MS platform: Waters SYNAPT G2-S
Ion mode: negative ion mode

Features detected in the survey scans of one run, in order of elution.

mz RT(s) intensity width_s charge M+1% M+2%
674.482 754 2.9e2 24 - - -
732.590 754 2.8e2 31 - - -
757.465 754 2.4e2 8 - - -
790.432 754 2.2e2 9 - - -
910.553 754 2.2e2 11 - - -
339.184 754 2.1e2 22 - - -
743.538 755 4.4e2 27 - - -
783.547 755 4.3e2 14 - - -
689.478 755 4.0e2 21 - - -
341.269 755 3.9e2 14 - - -
688.494 755 3.8e2 23 - - -
323.189 755 3.5e2 30 - - -
827.492 755 3.4e2 17 - - -
799.598 755 2.7e2 22 - - -
849.443 755 2.5e2 14 - - -
745.615 755 2.5e2 7 - - -
657.543 755 2.4e2 15 - - -
798.552 756 1.1e3 15 - - -
718.593 756 1.0e3 21 - - -
549.525 756 5.6e2 15 - - -
785.525 756 3.8e2 12 - - -
727.522 756 2.9e2 11 - - -
804.540 756 2.8e2 17 - - -
819.526 756 2.5e2 11 - - -
280.167 757 3.1e2 8 - - -
747.559 757 3.1e2 17 - - -
856.500 757 3.0e2 12 - - -
655.527 757 2.8e2 8 - - -
744.518 757 2.8e2 20 - - -
675.456 757 2.5e2 6 - - -
702.497 757 2.3e2 17 - - -
771.568 757 2.2e2 6 - - -
782.546 758 1.3e3 20 - - -
769.492 758 1.1e3 27 1 56 -
828.472 758 3.8e2 21 - - -
726.542 758 2.4e2 12 - - -
744.613 759 1.0e3 19 1 42 -
814.438 759 5.9e2 9 - - -
656.494 759 5.6e2 9 - - -
777.412 759 4.3e2 43 - - -
